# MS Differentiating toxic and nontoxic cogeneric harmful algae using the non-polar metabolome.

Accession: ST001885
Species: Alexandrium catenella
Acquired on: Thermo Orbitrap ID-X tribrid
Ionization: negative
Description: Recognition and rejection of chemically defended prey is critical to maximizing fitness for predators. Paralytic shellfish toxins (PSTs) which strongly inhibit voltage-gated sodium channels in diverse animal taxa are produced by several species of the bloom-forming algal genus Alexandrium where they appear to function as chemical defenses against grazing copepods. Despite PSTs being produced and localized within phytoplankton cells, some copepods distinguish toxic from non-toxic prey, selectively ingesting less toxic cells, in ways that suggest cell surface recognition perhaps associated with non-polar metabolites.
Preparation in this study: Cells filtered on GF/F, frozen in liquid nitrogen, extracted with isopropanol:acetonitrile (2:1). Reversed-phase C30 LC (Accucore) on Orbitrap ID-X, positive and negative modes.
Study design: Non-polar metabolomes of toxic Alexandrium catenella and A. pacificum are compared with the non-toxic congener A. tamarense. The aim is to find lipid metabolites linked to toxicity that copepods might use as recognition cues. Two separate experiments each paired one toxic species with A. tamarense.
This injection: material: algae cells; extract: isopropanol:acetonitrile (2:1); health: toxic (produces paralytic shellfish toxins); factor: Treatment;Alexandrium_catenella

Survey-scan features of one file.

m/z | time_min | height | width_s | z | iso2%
1236.021 | 6.47 | 3.1e5 | 3 | 1 | -
927.469 | 6.47 | 2.9e5 | 4 | 1 | 34
1044.600 | 6.47 | 2.8e5 | 3 | 1 | -
750.519 | 6.47 | 2.0e5 | 3 | - | -
731.526 | 6.47 | 1.3e5 | 4 | - | -
326.988 | 6.47 | 1.2e5 | 9 | - | -
200.998 | 6.47 | 1.1e5 | 8 | - | -
1060.718 | 6.47 | 1.1e5 | 10 | - | -
501.000 | 6.47 | 1.1e5 | 8 | - | -
930.469 | 6.47 | 1.0e5 | 3 | - | -
348.992 | 6.47 | 9.7e4 | 14 | - | -
213.015 | 6.47 | 9.6e4 | 8 | - | -
1235.025 | 6.47 | 9.3e4 | 2 | - | -
1262.037 | 6.48 | 5.1e5 | 3 | 1 | 47
947.663 | 6.48 | 2.8e5 | 6 | 1 | -
939.694 | 6.48 | 2.6e5 | 5 | 1 | -
173.435 | 6.48 | 2.4e5 | 8 | - | -
959.684 | 6.48 | 2.3e5 | 7 | 1 | 26
911.684 | 6.48 | 2.0e5 | 5 | - | -
719.583 | 6.48 | 2.0e5 | 2 | 1 | -
1141.686 | 6.48 | 1.7e5 | 5 | - | -
593.083 | 6.48 | 1.6e5 | 4 | - | -
1455.912 | 6.48 | 1.6e5 | 3 | 1 | -
419.032 | 6.48 | 1.4e5 | 13 | - | -
250.995 | 6.48 | 1.2e5 | 15 | - | -
945.705 | 6.48 | 1.1e5 | 9 | - | -
1009.699 | 6.48 | 1.1e5 | 4 | - | -
1166.795 | 6.48 | 1.0e5 | 4 | 1 | -
383.014 | 6.48 | 9.1e4 | 7 | - | -
991.690 | 6.48 | 8.7e4 | 6 | - | -
1001.506 | 6.49 | 5.1e5 | 4 | 1 | 37
293.176 | 6.49 | 4.9e5 | 7 | 1 | -
1011.715 | 6.49 | 3.5e5 | 5 | 1 | -
1288.035 | 6.49 | 3.5e5 | 3 | 1 | 30
1037.730 | 6.49 | 3.2e5 | 6 | 1 | -
248.961 | 6.49 | 3.2e5 | 4 | - | -
543.504 | 6.49 | 3.1e5 | 3 | 1 | 32
943.688 | 6.49 | 1.8e5 | 7 | 1 | -
941.673 | 6.49 | 1.7e5 | 6 | 1 | -
1029.725 | 6.49 | 1.6e5 | 6 | - | -
1234.044 | 6.49 | 1.5e5 | 3 | 1 | -
1101.726 | 6.49 | 1.5e5 | 7 | - | -
1148.055 | 6.49 | 1.3e5 | 2 | 1 | -
609.557 | 6.49 | 1.2e5 | 7 | - | -
1045.721 | 6.49 | 1.2e5 | 7 | 1 | -
501.036 | 6.49 | 1.2e5 | 6 | - | -
709.562 | 6.49 | 1.2e5 | 2 | - | -
1026.714 | 6.49 | 1.1e5 | 10 | - | -
1067.720 | 6.49 | 1.0e5 | 4 | - | -
479.091 | 6.49 | 9.7e4 | 8 | - | -
969.704 | 6.50 | 4.5e5 | 6 | 1 | 18
1062.065 | 6.50 | 3.7e5 | 3 | 1 | -
876.626 | 6.50 | 3.5e5 | 3 | 1 | -
949.678 | 6.50 | 2.3e5 | 5 | 1 | -
1359.933 | 6.50 | 2.3e5 | 4 | 1 | 45
765.568 | 6.50 | 2.0e5 | 3 | - | -
1149.729 | 6.50 | 1.8e5 | 4 | 1 | -
1059.715 | 6.50 | 1.7e5 | 6 | - | -
174.956 | 6.50 | 1.6e5 | 9 | - | -
713.557 | 6.50 | 1.5e5 | 4 | - | -
667.509 | 6.50 | 1.4e5 | 4 | - | -
825.641 | 6.50 | 1.3e5 | 3 | 1 | -
745.599 | 6.50 | 1.2e5 | 3 | - | -
705.676 | 6.50 | 1.2e5 | 4 | - | -
497.025 | 6.50 | 1.0e5 | 12 | - | -
242.987 | 6.50 | 9.5e4 | 33 | - | -
1049.693 | 6.50 | 9.1e4 | 3 | - | -
723.578 | 6.51 | 2.1e5 | 3 | 1 | -
809.575 | 6.51 | 1.8e5 | 5 | 1 | -
1006.713 | 6.51 | 1.6e5 | 4 | 1 | -
937.699 | 6.51 | 1.5e5 | 4 | - | -
621.518 | 6.51 | 1.5e5 | 3 | - | -
843.620 | 6.51 | 1.4e5 | 3 | - | -
775.646 | 6.51 | 1.4e5 | 3 | - | -
1260.060 | 6.51 | 1.2e5 | 2 | - | -
1086.647 | 6.51 | 1.1e5 | 3 | - | -
913.678 | 6.51 | 1.1e5 | 5 | 1 | -
523.474 | 6.51 | 1.1e5 | 3 | - | -
1314.051 | 6.51 | 9.8e4 | 2 | - | -
230.987 | 6.51 | 8.5e4 | 25 | - | -
665.536 | 6.52 | 3.9e5 | 3 | 1 | -
983.540 | 6.52 | 1.7e5 | 6 | - | -
1027.710 | 6.52 | 1.3e5 | 8 | 1 | -
955.545 | 6.52 | 1.3e5 | 3 | 1 | -
1288.053 | 6.52 | 1.1e5 | 2 | 1 | -
180.973 | 6.52 | 8.6e4 | 6 | - | -
1084.729 | 6.53 | 4.9e5 | 4 | 1 | 33
675.666 | 6.53 | 4.0e5 | 4 | 1 | -
715.573 | 6.53 | 2.3e5 | 3 | 1 | -
1041.704 | 6.53 | 2.0e5 | 6 | 1 | -
993.704 | 6.53 | 1.7e5 | 4 | - | -
791.583 | 6.53 | 1.6e5 | 3 | 1 | -
893.673 | 6.53 | 1.5e5 | 4 | 1 | -
1019.720 | 6.53 | 1.3e5 | 4 | - | -
1030.729 | 6.53 | 1.1e5 | 15 | - | -
1331.847 | 6.53 | 5.3e5 | 3 | 1 | 32
1099.713 | 6.53 | 4.8e5 | 3 | 1 | -
345.104 | 6.53 | 2.8e5 | 16 | - | -
963.715 | 6.53 | 2.2e5 | 4 | 1 | -
907.602 | 6.53 | 2.0e5 | 4 | 1 | -
